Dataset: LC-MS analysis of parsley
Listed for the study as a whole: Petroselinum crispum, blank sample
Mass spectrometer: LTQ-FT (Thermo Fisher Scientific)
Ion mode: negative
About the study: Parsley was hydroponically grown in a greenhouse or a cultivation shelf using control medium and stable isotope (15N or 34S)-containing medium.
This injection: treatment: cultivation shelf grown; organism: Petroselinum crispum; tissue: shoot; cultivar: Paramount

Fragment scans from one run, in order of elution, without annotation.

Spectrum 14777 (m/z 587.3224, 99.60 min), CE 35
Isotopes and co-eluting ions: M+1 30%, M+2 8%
279.2645 (100), 375.3363 (3), 431.0598 (2), 457.2291 (1), 458.1137 (2), 479.3176 (2), 488.5222 (1), 519.4125 (3), 543.1408 (4), 544.5031 (2), 547.0118 (2), 567.0728 (2), 569.2810 (9), 570.3907 (5)

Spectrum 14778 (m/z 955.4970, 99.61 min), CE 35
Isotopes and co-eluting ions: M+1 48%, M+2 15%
387.3347 (22), 623.7637 (20), 626.1257 (20), 640.6080 (42), 654.9349 (26), 729.2292 (19), 825.0578 (36), 874.6179 (35), 908.4695 (36), 912.3634 (25), 915.0403 (36), 920.2036 (53), 937.7961 (55), 939.8655 (100)

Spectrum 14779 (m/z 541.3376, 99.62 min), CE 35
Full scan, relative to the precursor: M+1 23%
277.1765 (4), 309.3746 (5), 385.2939 (5), 429.2819 (5), 467.5223 (12), 481.7153 (10), 492.8048 (5), 496.5067 (4), 497.3922 (20), 498.4828 (5), 505.2471 (6), 509.3657 (6), 511.5587 (6), 523.3452 (100)

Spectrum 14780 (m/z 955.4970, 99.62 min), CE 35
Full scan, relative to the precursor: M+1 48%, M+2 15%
306.2779 (6), 413.4332 (2), 469.3765 (100), 499.4929 (2), 505.4606 (3), 626.3381 (10), 702.7839 (3), 817.7210 (8), 822.1403 (8), 891.7899 (5), 893.9593 (4), 915.5398 (10), 940.1357 (10), 941.3795 (3)

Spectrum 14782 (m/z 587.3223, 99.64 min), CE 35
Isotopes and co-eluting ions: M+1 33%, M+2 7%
239.1225 (1), 279.2354 (100), 293.2463 (2), 319.1311 (1), 335.0912 (3), 345.3361 (1), 375.2787 (3), 416.9855 (1), 423.4669 (1), 501.6131 (1), 533.4502 (2), 568.3903 (2), 569.2559 (6), 570.0921 (2)

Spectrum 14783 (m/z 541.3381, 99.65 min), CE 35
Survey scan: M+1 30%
329.1744 (3), 337.1587 (5), 373.2632 (4), 461.6586 (3), 465.4725 (9), 495.3819 (15), 497.4190 (9), 507.5087 (5), 509.3532 (5), 510.4529 (11), 522.6909 (27), 523.4641 (100), 524.3328 (8), 526.2343 (7)

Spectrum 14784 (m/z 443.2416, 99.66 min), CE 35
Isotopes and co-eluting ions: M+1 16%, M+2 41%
145.0042 (47), 292.9420 (26), 343.1564 (12), 359.7465 (16), 369.2633 (11), 371.2408 (14), 381.1890 (23), 387.4669 (100), 397.1446 (18), 399.2547 (25), 401.3535 (17), 407.2345 (32), 424.4149 (64), 425.4163 (69)

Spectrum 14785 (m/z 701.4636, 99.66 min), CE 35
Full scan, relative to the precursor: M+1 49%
302.1860 (5), 413.3123 (5), 447.3998 (43), 448.3937 (13), 466.5029 (5), 537.6290 (13), 555.5854 (88), 641.6071 (5), 655.3705 (6), 657.8422 (6), 683.6177 (100), 684.9623 (29), 685.7635 (30), 686.8436 (21)

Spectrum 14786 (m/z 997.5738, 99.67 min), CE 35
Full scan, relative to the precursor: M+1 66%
443.2612 (15), 650.4394 (25), 668.3412 (100), 764.6558 (5), 775.6167 (6), 850.8445 (12), 917.9509 (7), 926.8295 (4), 937.3882 (11), 952.1085 (62), 966.4463 (11), 979.9209 (7), 980.8978 (27), 981.9680 (8)

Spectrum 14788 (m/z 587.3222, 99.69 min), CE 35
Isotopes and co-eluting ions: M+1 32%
268.9885 (1), 279.3478 (100), 333.6788 (2), 415.4354 (1), 456.3292 (1), 513.2408 (3), 533.7565 (2), 568.9204 (4), 569.8558 (5), 570.4768 (1)

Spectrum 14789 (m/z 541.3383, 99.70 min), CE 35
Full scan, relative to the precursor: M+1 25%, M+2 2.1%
267.1246 (6), 297.2480 (5), 298.2653 (5), 395.3215 (5), 411.2100 (5), 467.8450 (10), 495.4927 (12), 497.1265 (18), 522.0098 (4), 523.2902 (100), 524.1454 (6), 525.4898 (9), 526.7889 (7), 537.3425 (7)

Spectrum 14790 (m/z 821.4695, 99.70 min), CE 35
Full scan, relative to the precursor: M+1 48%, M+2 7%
249.2127 (17), 289.2869 (74), 307.1305 (25), 485.0470 (25), 507.2099 (31), 525.1467 (48), 583.4842 (16), 737.1246 (15), 757.2482 (37), 775.3574 (100), 785.6068 (18), 786.6072 (29), 802.9683 (44), 804.2355 (20)

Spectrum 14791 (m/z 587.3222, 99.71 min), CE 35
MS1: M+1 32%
257.9775 (1), 279.2370 (100), 280.2771 (22), 293.3165 (2), 321.1365 (1), 493.5703 (1), 520.7319 (1), 534.7336 (2), 552.2917 (2), 559.4787 (2), 569.6438 (2), 570.5989 (6), 571.4529 (2), 573.5668 (1)

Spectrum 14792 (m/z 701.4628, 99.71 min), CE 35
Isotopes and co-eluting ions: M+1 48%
287.3123 (5), 413.4990 (10), 423.1866 (6), 431.4016 (17), 447.3357 (31), 448.5125 (8), 555.5898 (100), 617.2770 (7), 655.3773 (14), 657.4445 (6), 683.5312 (54), 684.6662 (8), 685.7188 (57), 686.7870 (26)

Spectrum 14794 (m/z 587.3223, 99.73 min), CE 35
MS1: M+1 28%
279.2080 (100), 280.2505 (45), 332.8218 (1), 419.6621 (2), 481.0514 (1), 504.4418 (1), 508.1172 (1), 516.2581 (2), 530.3007 (1), 542.2043 (2), 543.2077 (2), 569.7441 (2), 570.4514 (3), 571.2305 (2)

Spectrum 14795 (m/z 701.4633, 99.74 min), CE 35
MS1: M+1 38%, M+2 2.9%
285.3582 (8), 431.5283 (8), 445.3217 (6), 447.4551 (47), 448.3632 (10), 449.3920 (7), 537.8141 (6), 555.5343 (100), 655.0338 (4), 657.3861 (4), 683.5849 (62), 684.7286 (20), 685.6779 (23), 686.9178 (9)

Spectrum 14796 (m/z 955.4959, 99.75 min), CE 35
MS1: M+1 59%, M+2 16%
347.3159 (20), 451.3541 (44), 612.6250 (14), 723.3059 (21), 779.9113 (11), 784.8275 (27), 809.6871 (42), 875.5853 (51), 883.3849 (36), 894.9951 (14), 909.8148 (22), 911.5307 (100), 937.1644 (90), 938.9204 (51)

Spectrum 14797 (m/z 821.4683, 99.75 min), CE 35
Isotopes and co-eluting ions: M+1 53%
289.1304 (56), 455.2305 (22), 491.1400 (14), 507.5414 (14), 525.0699 (36), 601.6732 (19), 651.6346 (25), 721.6352 (14), 757.1287 (26), 758.3462 (21), 766.1783 (29), 775.5809 (44), 785.4990 (17), 803.6338 (100)

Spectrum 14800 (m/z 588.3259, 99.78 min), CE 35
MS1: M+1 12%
277.0085 (2), 279.2576 (100), 280.3284 (24), 337.1504 (2), 488.8195 (1), 514.4628 (1), 527.8370 (1), 530.6135 (1), 570.4153 (6), 571.3418 (1)

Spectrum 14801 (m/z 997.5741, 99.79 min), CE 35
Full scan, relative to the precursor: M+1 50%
415.3417 (18), 540.1764 (17), 617.0289 (8), 668.5834 (41), 713.6024 (13), 720.0128 (81), 745.8043 (21), 922.4354 (33), 952.7892 (13), 962.6294 (14), 979.6880 (57), 980.5898 (100), 983.2130 (19)

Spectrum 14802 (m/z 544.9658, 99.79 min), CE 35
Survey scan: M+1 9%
269.2314 (5), 295.0183 (1), 306.9556 (2), 345.1860 (2), 415.2737 (1), 456.5201 (4), 467.5578 (3), 481.1403 (100), 485.1966 (1), 499.3587 (5), 500.2952 (4), 501.5425 (4), 527.0842 (10), 544.9594 (2)

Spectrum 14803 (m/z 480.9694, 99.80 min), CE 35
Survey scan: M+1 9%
168.9705 (32), 212.9744 (9), 218.9312 (28), 231.0533 (27), 249.1218 (19), 268.9371 (12), 281.0547 (100), 331.0390 (62), 435.4636 (21), 436.8659 (16), 449.3368 (39), 462.4139 (37), 463.3701 (68), 464.7842 (9)

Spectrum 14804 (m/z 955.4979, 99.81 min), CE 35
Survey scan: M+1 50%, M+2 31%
469.5660 (26), 625.3211 (39), 638.2944 (22), 639.3804 (69), 698.6098 (44), 699.6389 (30), 747.1408 (30), 764.4539 (30), 775.5503 (35), 780.6406 (33), 923.5809 (21), 926.8959 (22), 937.6686 (44), 939.1385 (100)

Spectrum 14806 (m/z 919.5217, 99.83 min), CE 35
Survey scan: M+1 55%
413.3021 (6), 431.3498 (8), 487.4572 (10), 505.3721 (17), 755.5523 (6), 773.5307 (100)

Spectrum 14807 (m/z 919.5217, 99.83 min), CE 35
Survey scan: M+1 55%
413.3767 (8), 414.2686 (2), 431.3441 (9), 432.4554 (2), 487.3984 (11), 488.3641 (3), 505.4158 (18), 506.4088 (5), 755.5398 (5), 756.5729 (3), 773.5136 (100), 774.5987 (45)

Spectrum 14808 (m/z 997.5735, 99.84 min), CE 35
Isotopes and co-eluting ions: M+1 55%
357.2060 (35), 600.8229 (6), 663.7191 (6), 668.3391 (41), 668.9561 (19), 708.4399 (15), 723.1223 (11), 741.3984 (9), 777.3362 (18), 938.6031 (18), 948.3116 (13), 957.1038 (6), 962.6989 (9), 980.5066 (100)

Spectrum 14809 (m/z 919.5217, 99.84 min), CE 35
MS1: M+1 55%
413.3696 (5), 414.4333 (3), 431.3618 (4), 432.4229 (5), 487.3498 (4), 488.3865 (11), 505.5413 (12), 506.4380 (11), 507.2637 (3), 756.4327 (4), 757.5026 (3), 773.4865 (24), 774.5561 (100), 775.5705 (47)

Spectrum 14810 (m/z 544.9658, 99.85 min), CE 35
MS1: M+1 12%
217.1918 (2), 269.1919 (1), 297.0288 (2), 341.2294 (2), 373.8903 (1), 481.0515 (100), 490.5373 (1), 499.1956 (6), 500.3666 (7), 501.6099 (3), 508.3190 (2), 527.4232 (1), 530.2693 (2)

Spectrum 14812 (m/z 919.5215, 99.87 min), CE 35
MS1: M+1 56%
285.3481 (1), 413.2961 (8), 431.4363 (8), 487.3951 (12), 505.4602 (20), 755.5585 (4), 773.5250 (100)

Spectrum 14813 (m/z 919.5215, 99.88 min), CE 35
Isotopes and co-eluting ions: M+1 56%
413.4013 (7), 431.3013 (10), 432.4298 (2), 487.4077 (11), 488.5118 (4), 505.4124 (19), 506.3642 (4), 755.5379 (5), 756.5558 (2), 773.5038 (100), 774.5670 (43)

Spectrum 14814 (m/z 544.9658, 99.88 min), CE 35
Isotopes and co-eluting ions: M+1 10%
190.9287 (3), 215.2671 (1), 269.1078 (7), 285.1916 (2), 351.1325 (2), 373.0339 (3), 481.1363 (100), 491.4992 (2), 498.0835 (2), 499.3027 (23), 500.3121 (22), 501.3134 (7), 526.3935 (4), 527.4231 (2)

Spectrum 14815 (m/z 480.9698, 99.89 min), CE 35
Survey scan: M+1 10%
168.9738 (31), 218.9212 (23), 230.9166 (6), 268.8494 (3), 281.0362 (100), 331.1410 (44), 332.2289 (4), 367.3037 (3), 434.3306 (19), 435.2713 (23), 436.3263 (4), 449.4097 (6), 462.5078 (29), 463.5448 (13)

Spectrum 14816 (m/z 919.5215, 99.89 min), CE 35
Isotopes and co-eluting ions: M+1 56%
413.3640 (6), 414.4454 (3), 431.3999 (5), 432.3772 (11), 487.4325 (8), 489.4440 (4), 505.3985 (10), 506.3516 (12), 507.4673 (6), 755.9354 (3), 757.5578 (4), 773.5027 (18), 774.5539 (100), 775.5941 (70)

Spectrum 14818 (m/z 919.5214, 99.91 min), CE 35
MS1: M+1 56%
413.3195 (6), 431.4056 (9), 487.4769 (12), 505.4374 (18), 755.4327 (5), 773.5511 (100)

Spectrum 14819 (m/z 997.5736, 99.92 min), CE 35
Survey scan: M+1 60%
427.4131 (11), 587.5359 (15), 657.4290 (17), 759.5909 (16), 907.3278 (20), 908.7169 (16), 933.0249 (28), 951.6270 (23), 954.3833 (28), 956.9297 (17), 965.8669 (19), 978.6716 (53), 979.7645 (63), 980.9296 (100)

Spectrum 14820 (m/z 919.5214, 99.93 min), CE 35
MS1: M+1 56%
413.4449 (5), 414.3559 (1), 431.3307 (9), 432.3920 (2), 487.4000 (14), 488.3577 (4), 505.3802 (24), 506.4367 (6), 755.5656 (5), 756.4519 (3), 773.5496 (100), 774.5586 (48)

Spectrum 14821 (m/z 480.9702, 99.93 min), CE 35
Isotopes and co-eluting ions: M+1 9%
168.9756 (18), 218.9579 (13), 226.9818 (4), 231.1579 (5), 281.0081 (100), 331.1046 (45), 434.0219 (8), 434.9068 (10), 435.6842 (6), 436.4154 (8), 449.3032 (10), 462.3700 (4), 463.5051 (8), 479.3564 (4)

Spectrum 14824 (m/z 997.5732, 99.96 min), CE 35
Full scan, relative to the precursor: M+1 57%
595.5171 (100), 657.6442 (36), 675.8999 (69), 735.2057 (53), 755.6348 (42), 787.1959 (31), 813.2887 (58), 827.8458 (29), 839.5739 (30), 857.6946 (61), 950.6086 (32), 959.5135 (51), 978.6418 (95), 980.6449 (41)

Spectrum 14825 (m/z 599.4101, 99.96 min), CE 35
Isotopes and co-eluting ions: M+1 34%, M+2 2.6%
327.2923 (13), 331.0319 (4), 393.3251 (4), 419.4781 (4), 439.3764 (5), 489.3702 (5), 523.3516 (10), 539.3232 (6), 541.3683 (3), 547.9617 (4), 562.9754 (5), 563.5932 (69), 580.6368 (7), 581.4583 (100)

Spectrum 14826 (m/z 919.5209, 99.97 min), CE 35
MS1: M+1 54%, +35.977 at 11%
414.3578 (5), 431.3506 (9), 432.3492 (5), 433.3565 (2), 487.4926 (8), 488.4411 (10), 505.3733 (13), 506.4563 (16), 507.4089 (6), 756.5005 (7), 757.6097 (4), 773.5560 (24), 774.5783 (100), 775.6072 (72)

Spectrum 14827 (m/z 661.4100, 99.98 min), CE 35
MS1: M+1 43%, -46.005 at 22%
331.2771 (8), 505.5984 (10), 539.2968 (18), 571.4966 (18), 577.4088 (5), 579.3370 (5), 587.0183 (7), 597.1689 (29), 597.8585 (8), 615.3317 (100), 617.4860 (7), 623.5572 (15), 642.9814 (8), 645.3181 (5)

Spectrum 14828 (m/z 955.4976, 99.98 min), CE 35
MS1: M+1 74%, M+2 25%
443.0021 (42), 555.2842 (70), 658.7952 (29), 700.9158 (34), 702.4957 (39), 717.7761 (100), 797.7576 (89), 809.0443 (34), 864.9479 (63), 870.9214 (31), 909.8094 (66), 937.4201 (63), 938.7559 (28), 955.5034 (68)

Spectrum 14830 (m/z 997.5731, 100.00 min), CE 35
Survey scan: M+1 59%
509.5420 (78), 725.5544 (22), 727.6887 (98), 731.4224 (56), 764.3954 (49), 821.3462 (50), 835.5291 (21), 895.7795 (89), 912.7629 (22), 937.5210 (56), 947.7627 (44), 967.5430 (33), 979.6617 (35), 980.7070 (100)

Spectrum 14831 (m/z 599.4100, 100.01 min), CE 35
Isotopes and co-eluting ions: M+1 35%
283.2878 (3), 327.3661 (11), 400.1655 (2), 417.4923 (3), 419.3635 (4), 439.4135 (5), 457.4456 (4), 523.5297 (11), 539.4017 (4), 541.3293 (5), 545.4793 (8), 557.7109 (4), 563.5109 (59), 581.4728 (100)

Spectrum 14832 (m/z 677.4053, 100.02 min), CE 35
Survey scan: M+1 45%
449.4833 (5), 499.7258 (9), 521.6573 (5), 555.1522 (24), 573.1373 (14), 595.5448 (7), 603.6478 (7), 613.2769 (56), 617.1149 (7), 631.2267 (100), 633.7068 (18), 640.8175 (11), 647.2248 (7), 659.6967 (7)

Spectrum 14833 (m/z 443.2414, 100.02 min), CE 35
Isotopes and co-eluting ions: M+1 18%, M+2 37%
144.9612 (85), 241.2498 (25), 346.2074 (19), 353.2969 (18), 371.4436 (29), 382.8859 (45), 387.3679 (75), 388.7472 (36), 389.4292 (35), 398.4170 (41), 399.4305 (55), 407.4350 (90), 411.3260 (17), 425.4463 (100)

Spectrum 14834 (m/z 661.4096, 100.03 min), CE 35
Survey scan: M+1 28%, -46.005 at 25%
397.3086 (8), 481.5295 (12), 499.7180 (6), 539.4868 (18), 543.3464 (6), 585.5919 (9), 596.8521 (13), 597.6127 (14), 615.2816 (100), 617.5653 (6), 618.4963 (9), 634.4194 (6), 643.2064 (17), 645.3439 (24)

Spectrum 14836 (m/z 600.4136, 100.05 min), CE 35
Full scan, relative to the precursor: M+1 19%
285.3476 (7), 327.2734 (11), 328.2968 (10), 419.2958 (9), 440.3597 (9), 524.5006 (7), 540.7144 (16), 541.4439 (7), 554.2961 (21), 563.5374 (57), 564.5468 (66), 581.4880 (100), 582.4361 (94), 585.4987 (8)

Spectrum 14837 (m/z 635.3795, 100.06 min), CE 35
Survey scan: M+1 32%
277.3303 (100), 284.1631 (6), 291.2510 (33), 299.2296 (27), 319.0668 (36), 349.0674 (8), 549.5203 (5), 589.0287 (26), 591.6541 (6), 593.1568 (11), 597.3419 (9), 599.5158 (6), 617.3451 (14), 618.2917 (8)

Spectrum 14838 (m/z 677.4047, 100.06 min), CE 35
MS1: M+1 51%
515.4342 (11), 529.7450 (10), 533.2785 (13), 535.0478 (12), 555.3007 (25), 573.8214 (11), 577.4758 (10), 594.3428 (8), 595.4368 (15), 603.5095 (9), 613.2923 (65), 617.5397 (10), 631.2158 (100), 659.4197 (53)

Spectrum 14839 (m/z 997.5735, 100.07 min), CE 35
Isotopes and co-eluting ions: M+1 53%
480.4041 (7), 519.0703 (4), 571.7180 (5), 651.1466 (6), 668.8573 (5), 669.7976 (10), 711.1880 (11), 733.2256 (8), 925.5002 (9), 936.9395 (4), 955.6461 (14), 980.3098 (21), 981.4808 (100), 982.5164 (23)

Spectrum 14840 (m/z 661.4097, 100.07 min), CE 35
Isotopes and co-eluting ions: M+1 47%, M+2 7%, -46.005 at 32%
403.2604 (5), 465.3519 (4), 495.2162 (4), 507.1531 (5), 539.1470 (14), 587.5745 (4), 597.0074 (10), 597.6158 (17), 615.4607 (100), 617.6479 (18), 625.6051 (8), 626.8450 (4), 629.7892 (5), 643.6075 (5)

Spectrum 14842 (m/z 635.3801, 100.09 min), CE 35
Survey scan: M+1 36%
277.2496 (100), 291.3205 (28), 299.1455 (15), 301.3060 (6), 319.0291 (49), 349.1820 (21), 375.1133 (8), 378.8714 (7), 549.2204 (10), 589.0975 (33), 597.4949 (9), 599.4709 (6), 617.4819 (18), 618.2702 (11)

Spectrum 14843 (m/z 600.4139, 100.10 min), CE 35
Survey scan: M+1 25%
327.3536 (21), 328.3054 (7), 419.4677 (11), 439.3608 (7), 539.4648 (7), 540.8256 (8), 541.6514 (13), 542.6655 (9), 554.2162 (7), 563.4080 (63), 564.5873 (64), 581.5131 (100), 582.5467 (97), 585.1893 (7)

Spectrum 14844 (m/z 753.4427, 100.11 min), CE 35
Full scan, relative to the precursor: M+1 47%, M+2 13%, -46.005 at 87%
375.0943 (21), 472.4672 (47), 491.3540 (45), 497.4360 (21), 607.4467 (73), 654.2943 (26), 699.3752 (40), 707.1180 (100), 707.8745 (21), 711.8725 (23), 725.5612 (22), 734.4017 (40), 735.3814 (54), 737.6440 (24)

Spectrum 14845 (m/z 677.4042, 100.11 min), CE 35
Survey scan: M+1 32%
313.2749 (12), 360.0530 (13), 459.1703 (21), 555.3682 (41), 592.9227 (19), 613.3425 (58), 623.4393 (8), 631.2163 (100), 633.2872 (66), 639.1810 (10), 641.4940 (11), 658.4328 (18), 659.4180 (53), 660.1132 (16)

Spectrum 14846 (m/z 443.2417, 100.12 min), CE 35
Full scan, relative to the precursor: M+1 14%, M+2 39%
145.1277 (21), 167.1347 (5), 186.0475 (4), 293.1353 (12), 298.2706 (4), 335.3910 (6), 369.3643 (4), 381.3583 (8), 387.3691 (100), 388.4490 (10), 407.2564 (44), 425.2719 (36), 439.3483 (5), 443.2437 (4)

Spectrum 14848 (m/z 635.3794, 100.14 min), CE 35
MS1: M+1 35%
277.3099 (100), 284.2061 (6), 291.2362 (46), 299.0713 (28), 301.1867 (8), 319.1277 (69), 349.0453 (7), 439.1448 (11), 549.3795 (21), 551.2928 (7), 589.2638 (35), 599.0848 (11), 617.5770 (13), 618.2407 (6)

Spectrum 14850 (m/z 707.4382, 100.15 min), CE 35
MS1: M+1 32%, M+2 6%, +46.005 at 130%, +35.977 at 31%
211.1855 (67), 253.0837 (10), 277.2454 (100), 429.3870 (46), 443.4686 (12), 447.3341 (57), 471.7091 (5), 513.1181 (13), 653.4766 (8), 661.1380 (17), 663.5502 (8), 671.3114 (10), 689.1615 (12), 690.1977 (24)

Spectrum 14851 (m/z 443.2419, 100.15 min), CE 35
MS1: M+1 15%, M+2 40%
144.8508 (23), 235.0711 (8), 241.3033 (11), 275.2925 (13), 369.4276 (46), 387.3551 (100), 389.4491 (33), 397.3343 (10), 399.3117 (27), 406.7483 (9), 407.4940 (14), 413.6903 (9), 424.4458 (17), 425.3936 (44)

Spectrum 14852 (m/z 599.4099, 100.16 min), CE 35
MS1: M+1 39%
328.2491 (10), 419.3106 (7), 523.4272 (10), 524.5009 (7), 525.3181 (6), 526.6546 (8), 539.6852 (8), 541.4402 (17), 542.4882 (15), 545.7969 (7), 563.5214 (35), 564.5706 (58), 581.4819 (94), 582.4668 (100)

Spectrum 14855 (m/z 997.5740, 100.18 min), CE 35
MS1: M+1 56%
491.7221 (5), 668.4202 (78), 702.7979 (4), 719.4633 (4), 721.7570 (17), 758.2789 (4), 760.5032 (5), 823.9337 (7), 870.0876 (4), 921.5504 (6), 939.8079 (4), 955.1256 (5), 979.9158 (10), 980.5319 (100)

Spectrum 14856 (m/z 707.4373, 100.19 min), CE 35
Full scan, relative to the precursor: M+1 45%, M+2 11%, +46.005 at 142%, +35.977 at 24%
211.2311 (100), 235.1137 (3), 253.1858 (7), 429.2806 (51), 443.5173 (11), 447.1722 (53), 471.4432 (7), 513.1503 (26), 653.5363 (7), 661.2400 (10), 663.2861 (8), 671.0215 (4), 688.7427 (18), 689.8854 (9)

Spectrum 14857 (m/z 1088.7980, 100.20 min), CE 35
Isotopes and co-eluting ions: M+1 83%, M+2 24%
461.0815 (7), 690.2735 (5), 713.6787 (16), 758.2493 (22), 759.0168 (9), 759.7327 (14), 789.5750 (5), 790.6655 (5), 873.3756 (4), 938.5857 (5), 957.1462 (5), 1034.7915 (29), 1042.7365 (46), 1043.6536 (100)

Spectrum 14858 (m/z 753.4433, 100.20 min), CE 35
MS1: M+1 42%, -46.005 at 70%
295.2323 (11), 431.4293 (9), 551.4941 (9), 608.7087 (12), 638.8741 (10), 670.0153 (10), 694.0009 (20), 700.7700 (10), 708.2032 (100), 710.6042 (18), 722.5039 (19), 725.5587 (18), 736.8672 (28), 749.8958 (9)

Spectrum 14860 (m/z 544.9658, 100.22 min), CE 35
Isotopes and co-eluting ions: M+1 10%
481.0523 (100), 500.4436 (1)

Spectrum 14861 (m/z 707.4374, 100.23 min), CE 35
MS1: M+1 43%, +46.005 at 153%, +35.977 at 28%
211.1850 (72), 253.1872 (5), 277.2672 (100), 429.2868 (42), 443.4044 (15), 447.3086 (50), 513.1823 (15), 526.7929 (2), 647.3027 (4), 651.8300 (3), 653.5663 (5), 664.9503 (3), 688.6240 (10), 689.5118 (10)

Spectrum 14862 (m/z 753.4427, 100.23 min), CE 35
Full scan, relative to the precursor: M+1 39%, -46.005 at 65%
307.2539 (13), 310.2737 (39), 481.6915 (20), 582.9269 (15), 607.4075 (22), 627.5564 (19), 636.4454 (18), 696.2722 (15), 708.1890 (100), 709.8131 (30), 711.5020 (27), 730.9883 (12), 736.4140 (35), 739.6267 (28)

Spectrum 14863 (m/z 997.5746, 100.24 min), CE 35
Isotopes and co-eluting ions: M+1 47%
437.3107 (9), 668.5359 (34), 737.2072 (13), 835.6652 (33), 862.4746 (22), 864.2920 (10), 894.1000 (11), 926.2831 (9), 934.1678 (12), 954.9039 (9), 965.7628 (14), 979.5568 (52), 980.7014 (100), 981.8669 (36)

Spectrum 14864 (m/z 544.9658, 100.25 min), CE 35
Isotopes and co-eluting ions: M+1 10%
255.1228 (2), 405.4307 (1), 445.1573 (1), 477.5750 (1), 481.0099 (10), 482.0801 (100), 489.2922 (2), 491.2951 (2), 500.3522 (2), 501.4474 (5), 502.3880 (3), 527.4711 (7), 528.4035 (2)

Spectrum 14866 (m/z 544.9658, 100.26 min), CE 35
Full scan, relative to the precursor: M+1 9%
481.1436 (100)

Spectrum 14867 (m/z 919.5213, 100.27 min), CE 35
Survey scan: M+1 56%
413.3635 (5), 431.3156 (9), 487.4304 (13), 505.3885 (19), 755.6059 (5), 773.5245 (100)

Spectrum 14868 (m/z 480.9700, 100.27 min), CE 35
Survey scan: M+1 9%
168.9760 (41), 218.9844 (27), 227.2649 (2), 230.9661 (6), 281.1042 (100), 282.2641 (4), 331.0160 (84), 332.1569 (3), 347.4242 (3), 434.4690 (13), 437.3820 (6), 449.3788 (4), 462.3076 (4), 463.3764 (9)

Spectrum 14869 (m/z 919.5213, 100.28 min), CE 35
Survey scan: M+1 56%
413.3906 (6), 414.2495 (2), 431.3184 (12), 432.3320 (4), 487.3689 (12), 488.4866 (4), 505.4008 (22), 506.3890 (6), 755.4778 (6), 756.5453 (3), 773.5536 (100), 774.5558 (61)

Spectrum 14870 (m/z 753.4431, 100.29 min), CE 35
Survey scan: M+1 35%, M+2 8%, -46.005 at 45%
277.3485 (13), 431.4044 (8), 472.6616 (10), 620.4570 (14), 647.1408 (7), 669.7353 (14), 674.8539 (9), 699.9976 (16), 708.0496 (100), 708.7433 (27), 710.6297 (8), 715.5484 (8), 718.4468 (17), 736.4337 (17)

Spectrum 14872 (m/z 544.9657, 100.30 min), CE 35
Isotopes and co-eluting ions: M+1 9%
481.0432 (100)

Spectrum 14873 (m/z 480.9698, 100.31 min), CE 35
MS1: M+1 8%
168.9273 (36), 219.0823 (24), 231.0458 (10), 268.9867 (3), 280.9901 (100), 282.0541 (2), 331.0290 (71), 419.4910 (1), 423.4737 (2), 435.4014 (3), 437.4296 (3), 449.4608 (3), 462.3224 (5), 463.3470 (8)

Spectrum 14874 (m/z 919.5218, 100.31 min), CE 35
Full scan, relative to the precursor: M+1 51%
413.3258 (5), 431.3874 (7), 487.4235 (12), 505.4006 (15), 755.6163 (6), 773.5363 (100), 875.2579 (1)

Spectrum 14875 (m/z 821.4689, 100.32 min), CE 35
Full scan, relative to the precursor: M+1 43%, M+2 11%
249.1685 (2), 261.2138 (6), 445.3437 (3), 479.0679 (2), 497.3829 (1), 513.1721 (1), 677.4135 (6), 757.2493 (5), 764.3096 (1), 775.2708 (100), 777.2508 (1), 784.7133 (1), 802.6751 (3), 803.7723 (3)

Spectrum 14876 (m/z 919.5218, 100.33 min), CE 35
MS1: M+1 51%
413.3517 (6), 431.3488 (10), 432.3604 (4), 487.3804 (10), 488.3775 (4), 505.4477 (18), 506.5329 (4), 755.5875 (5), 756.5613 (3), 773.5580 (100), 774.5355 (52)

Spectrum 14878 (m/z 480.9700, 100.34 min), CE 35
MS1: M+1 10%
168.9757 (45), 219.0039 (39), 231.0658 (6), 281.0749 (100), 282.0897 (8), 300.2880 (2), 331.1061 (73), 332.1605 (3), 406.3708 (3), 434.4686 (10), 436.4777 (3), 437.4575 (2), 449.3882 (6), 463.5029 (6)

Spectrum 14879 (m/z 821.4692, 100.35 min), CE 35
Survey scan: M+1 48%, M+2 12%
249.3008 (2), 261.2054 (5), 277.2719 (8), 445.2587 (2), 497.1748 (2), 513.2902 (2), 543.2630 (2), 677.4866 (4), 757.3734 (8), 774.6603 (19), 775.4934 (100), 784.7077 (2), 802.6151 (6), 803.5916 (2)

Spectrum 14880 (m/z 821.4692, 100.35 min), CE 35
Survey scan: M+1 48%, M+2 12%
261.2319 (3), 445.3408 (2), 513.1079 (3), 677.3879 (4), 678.7646 (2), 757.2713 (8), 758.4525 (3), 762.5991 (5), 775.3173 (100), 776.4716 (30), 786.0714 (2), 786.8035 (4), 803.6546 (2), 804.4771 (2)

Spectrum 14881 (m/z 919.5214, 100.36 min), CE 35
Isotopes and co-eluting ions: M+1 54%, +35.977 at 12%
413.3100 (6), 431.3332 (6), 487.4094 (15), 505.3977 (25), 755.5562 (3), 773.5184 (100), 859.7208 (1), 900.9899 (1), 901.9332 (1)

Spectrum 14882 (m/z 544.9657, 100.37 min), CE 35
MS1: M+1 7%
269.1635 (1), 481.1232 (16), 482.0690 (100), 491.5814 (2), 500.5381 (1), 501.4225 (2), 502.3712 (2), 527.5071 (4)

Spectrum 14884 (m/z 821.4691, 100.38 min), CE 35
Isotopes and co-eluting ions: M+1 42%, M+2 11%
243.2647 (1), 261.1415 (3), 277.3172 (9), 279.2147 (2), 445.4011 (2), 479.2791 (1), 513.1557 (2), 677.5027 (4), 757.3106 (5), 775.2863 (100), 776.0141 (2), 784.4855 (1), 802.5910 (4), 803.6386 (4)

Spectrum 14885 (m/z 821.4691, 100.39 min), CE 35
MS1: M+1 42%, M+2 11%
261.2411 (6), 277.2014 (6), 513.2383 (4), 678.1057 (5), 679.1921 (4), 757.3006 (6), 758.2797 (13), 762.4162 (14), 775.3829 (100), 776.3466 (82), 776.9894 (4), 786.6455 (21), 803.5970 (6), 804.6727 (9)

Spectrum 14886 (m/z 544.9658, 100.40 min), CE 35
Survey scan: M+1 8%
269.1900 (1), 373.4197 (1), 481.0732 (20), 482.0694 (100), 501.4263 (6), 502.4781 (2), 527.4278 (2)

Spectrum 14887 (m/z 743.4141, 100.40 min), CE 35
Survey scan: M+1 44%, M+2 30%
277.3444 (21), 299.0718 (3), 412.2701 (42), 413.4083 (11), 429.2254 (10), 447.2123 (3), 507.5106 (10), 513.2498 (3), 597.4576 (15), 696.6667 (4), 699.6005 (6), 702.5799 (3), 707.2712 (100), 725.4782 (8)

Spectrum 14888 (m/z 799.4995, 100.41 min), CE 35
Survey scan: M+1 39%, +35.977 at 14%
285.3397 (2), 311.2277 (5), 345.3601 (4), 413.3259 (52), 431.2906 (29), 439.2573 (2), 487.4477 (100), 505.3750 (93), 639.6313 (4), 707.6258 (27), 725.5604 (52), 752.9180 (2), 762.6431 (2), 781.6319 (4)

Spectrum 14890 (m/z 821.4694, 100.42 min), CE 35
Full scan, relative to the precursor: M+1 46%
249.2579 (10), 277.3331 (16), 278.2054 (5), 526.4876 (6), 677.5238 (5), 679.4756 (4), 736.8395 (5), 758.3320 (8), 762.3847 (21), 775.4772 (72), 776.3613 (100), 777.2280 (10), 786.7057 (16), 804.3329 (15)
